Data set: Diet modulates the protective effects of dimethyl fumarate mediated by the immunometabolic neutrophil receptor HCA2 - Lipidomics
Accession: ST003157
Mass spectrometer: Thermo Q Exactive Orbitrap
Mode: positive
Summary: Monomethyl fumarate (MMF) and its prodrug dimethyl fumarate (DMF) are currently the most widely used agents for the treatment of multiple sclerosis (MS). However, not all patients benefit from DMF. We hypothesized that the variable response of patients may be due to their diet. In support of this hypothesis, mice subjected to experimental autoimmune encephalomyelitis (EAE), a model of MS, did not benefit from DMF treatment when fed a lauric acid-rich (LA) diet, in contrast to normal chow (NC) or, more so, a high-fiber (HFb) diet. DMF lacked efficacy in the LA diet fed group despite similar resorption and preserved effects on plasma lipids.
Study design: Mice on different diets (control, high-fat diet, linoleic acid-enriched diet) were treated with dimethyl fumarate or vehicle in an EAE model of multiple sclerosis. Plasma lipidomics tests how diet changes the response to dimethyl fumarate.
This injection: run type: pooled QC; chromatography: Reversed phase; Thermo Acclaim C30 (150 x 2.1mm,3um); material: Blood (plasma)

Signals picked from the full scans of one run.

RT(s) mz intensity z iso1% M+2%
821 619.4923 2.7e5 1 39 -
823 565.5679 2.1e6 1 43 10
823 587.5497 1.2e6 1 38 -
823 665.5883 9.3e5 1 49 16
823 810.6385 7.8e5 - - -
823 852.6479 7.5e5 1 40 15
823 1040.5793 5.3e5 1 64 20
823 761.6549 5.1e5 1 49 -
823 881.6400 4.6e5 1 51 18
823 886.5945 3.9e5 1 52 -
823 1108.5684 3.6e5 1 56 20
823 908.5767 2.5e5 1 60 -
823 815.7174 2.4e5 1 31 -
824 864.6121 3.2e5 1 57 -
824 796.5868 2.6e5 1 54 -
830 846.6378 6.0e6 1 54 -
830 831.6955 2.8e6 1 51 13
830 826.6313 2.2e6 1 54 -
830 639.5723 7.1e5 1 45 -
830 853.6821 6.1e5 1 65 18
830 855.6237 5.6e5 1 47 -
830 957.6277 4.3e5 1 58 15
830 882.5609 3.4e5 1 59 -
830 1025.6161 2.8e5 1 54 -
830 718.5759 2.8e5 - - -
830 848.6131 2.6e5 - - -
832 821.6515 8.6e6 1 53 13
832 889.6403 1.3e6 1 53 14
832 868.6203 1.2e6 1 60 -
832 860.5784 4.6e5 1 49 -
832 756.5919 4.5e5 1 75 -
832 764.6414 4.1e5 1 54 -
832 782.6554 3.4e5 - - -
835 1492.8888 7.7e6 1 82 36
835 1487.9343 6.0e6 1 78 39
835 1514.8699 1.5e6 1 94 38
835 768.9308 1.1e6 2 93 -
835 1582.8585 6.6e5 1 83 41
835 1515.3734 4.7e5 1 55 -
835 964.7309 4.6e5 1 54 -
835 1452.8956 4.5e5 1 73 69
835 986.7166 4.2e5 1 45 -
835 1504.3803 4.0e5 2 99 -
835 1599.8490 2.5e5 1 62 31
835 1168.2630 2.4e5 2 130 -
838 682.6359 1.3e6 1 46 14
838 844.6885 1.2e6 1 52 -
838 641.5128 1.0e6 1 43 9
838 835.6672 6.5e5 1 41 -
838 634.5756 2.9e5 - - -
838 664.6250 2.6e5 1 48 -
840 691.5311 4.5e5 - - -
840 649.5185 3.4e5 1 39 -
840 918.6960 3.1e5 1 53 -
840 756.6279 2.5e5 - - -
840 944.7129 2.5e5 1 57 -
842 805.6812 1.2e6 1 50 15
842 1010.7241 9.7e5 1 63 26
842 629.5134 4.6e5 1 44 -
842 798.6012 4.0e5 1 52 -
842 591.5724 3.9e5 1 45 -
845 667.5290 6.2e6 1 43 11
845 693.5447 2.8e6 1 44 12
845 780.5931 2.6e6 1 55 11
845 776.6191 2.5e6 1 48 11
845 874.6699 1.8e6 1 59 -
845 662.5738 1.3e6 1 43 -
845 829.6812 9.3e5 1 57 -
845 830.6076 8.9e5 1 51 -
845 688.5894 7.0e5 1 48 20
845 802.5762 5.8e5 1 49 -
845 627.5363 5.6e5 1 50 -
845 671.5629 4.4e5 1 56 -
845 683.5027 4.2e5 1 45 -
845 824.5583 4.2e5 1 51 -
845 645.5468 3.7e5 1 39 -
845 896.6523 3.5e5 1 55 -
845 533.4576 2.5e5 1 36 -
847 825.6570 3.2e6 1 22 13
847 768.5923 5.1e5 1 48 -
849 656.6207 7.6e5 1 42 10
849 754.5771 5.6e5 1 53 -
849 818.6741 4.9e5 1 52 -
849 786.6381 2.9e5 1 43 -
851 773.6557 8.2e6 1 46 12
851 795.6378 1.8e6 1 45 11
851 506.5305 6.9e5 1 42 -
853 864.6492 2.0e6 1 54 -
853 886.6311 2.8e5 1 61 -
856 840.6489 1.0e7 1 52 16
856 804.5914 5.1e6 1 52 -
856 824.6158 3.6e6 1 49 -
856 862.6313 1.5e6 1 59 -
856 1295.3674 1.2e6 1 98 87
856 826.5720 1.2e6 1 55 -
856 892.6028 1.1e6 1 50 11
856 1294.3663 9.2e5 - - -
856 848.5576 8.9e5 1 57 21
856 825.6866 8.1e5 1 64 16
856 930.6192 4.5e5 1 72 25
